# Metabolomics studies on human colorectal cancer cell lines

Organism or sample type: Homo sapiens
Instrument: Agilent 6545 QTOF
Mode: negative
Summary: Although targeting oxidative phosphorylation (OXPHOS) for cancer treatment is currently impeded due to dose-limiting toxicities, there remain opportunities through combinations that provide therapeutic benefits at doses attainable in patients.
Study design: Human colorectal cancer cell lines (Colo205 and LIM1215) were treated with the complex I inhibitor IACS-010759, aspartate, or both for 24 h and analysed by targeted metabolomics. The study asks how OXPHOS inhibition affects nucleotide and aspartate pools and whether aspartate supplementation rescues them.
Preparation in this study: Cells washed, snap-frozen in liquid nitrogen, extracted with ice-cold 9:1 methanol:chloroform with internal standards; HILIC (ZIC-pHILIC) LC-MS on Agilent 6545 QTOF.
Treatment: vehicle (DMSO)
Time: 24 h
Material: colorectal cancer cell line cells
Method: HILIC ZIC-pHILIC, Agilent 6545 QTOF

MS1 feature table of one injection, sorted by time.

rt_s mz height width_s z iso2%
214 616.469 9.2e3 52 - -
214 281.002 4.1e3 93 - -
214 674.490 3.5e3 8 - -
214 560.898 3.1e3 9 - -
214 709.606 2.4e3 29 - -
215 313.200 7.9e3 14 1 -
215 235.188 3.8e3 17 - -
215 251.164 2.8e3 11 - -
215 342.244 2.7e3 9 - -
215 340.254 2.6e3 14 - -
216 235.169 8.2e3 18 - -
216 89.025 5.0e3 47 - -
216 239.159 4.3e3 37 - -
216 61.011 4.3e3 43 - -
216 89.036 3.1e3 11 - -
216 732.554 2.6e3 29 - -
216 891.677 2.1e3 5 - -
216 271.138 9.7e3 16 - -
216 244.155 8.5e3 19 - -
216 221.172 8.4e3 29 - -
216 220.146 7.7e3 20 - -
216 265.169 3.8e3 8 - -
216 712.485 3.4e3 6 - -
216 324.175 2.8e3 20 - -
216 389.157 2.3e3 10 - -
217 236.105 1.0e4 20 - -
217 231.004 5.7e3 118 - -
217 236.123 5.4e3 26 - -
217 199.170 4.8e3 19 - -
217 770.598 4.8e3 28 - -
217 220.165 4.0e3 27 - -
217 805.482 2.7e3 15 - -
217 299.257 2.5e3 12 - -
217 94.993 2.4e3 8 - -
217 258.152 2.2e3 5 - -
218 325.203 1.0e4 20 - -
218 180.989 8.1e3 95 - -
218 522.283 4.1e3 43 - -
218 387.237 3.0e3 23 - -
218 889.665 2.9e3 30 - -
218 368.314 2.7e3 16 - -
218 287.185 2.3e3 10 - -
218 268.163 2.1e3 5 - -
218 341.187 4.5e3 45 - -
218 60.994 3.4e3 81 - -
218 328.253 2.7e3 5 - -
218 617.499 2.4e3 26 - -
218 437.257 2.3e3 9 - -
219 269.138 9.2e3 28 - -
219 617.470 4.2e3 47 - -
219 877.674 2.5e3 9 - -
219 643.488 2.4e3 39 - -
219 771.603 2.3e3 12 - -
219 626.543 2.2e3 6 - -
220 735.526 7.0e3 59 - -
220 269.159 4.4e3 24 - -
220 794.949 4.2e3 103 - -
220 118.016 3.2e3 82 - -
220 353.205 3.0e3 16 - -
220 671.493 2.5e3 10 - -
220 597.329 2.5e3 8 - -
220 401.253 2.3e3 11 - -
220 619.287 2.2e3 5 - -
220 351.180 3.7e3 22 - -
220 321.210 3.7e3 45 - -
220 373.220 3.2e3 29 - -
220 209.154 2.7e3 22 - -
220 121.030 2.2e3 16 - -
220 522.307 2.0e3 5 - -
221 297.171 5.3e3 20 - -
221 353.047 4.3e3 18 - -
221 247.460 3.9e3 4 - -
221 299.184 3.2e3 14 - -
221 255.123 3.0e3 55 - -
221 655.450 2.5e3 10 - -
222 865.559 9.4e3 4 - -
222 329.246 4.3e3 30 - -
222 844.945 4.1e3 103 - -
222 388.177 3.4e3 18 - -
222 327.179 3.3e3 32 - -
222 331.000 3.0e3 51 - -
222 739.503 3.7e3 18 - -
222 712.509 2.9e3 3 - -
222 429.377 2.4e3 5 - -
223 370.331 7.9e3 39 - -
223 698.503 4.0e3 28 - -
223 370.352 3.8e3 13 - -
223 224.056 2.8e3 14 - -
223 395.240 2.5e3 9 - -
224 560.897 3.3e3 6 - -
224 599.318 3.2e3 47 - -
224 171.139 2.8e3 5 - -
224 229.180 2.6e3 16 - -
224 230.121 2.6e3 14 - -
224 273.133 2.5e3 17 - -
224 265.173 3.0e3 8 - -
224 314.203 2.8e3 11 - -
224 242.174 2.7e3 5 - -
224 315.214 2.3e3 5 - -
225 597.302 5.3e3 41 - -
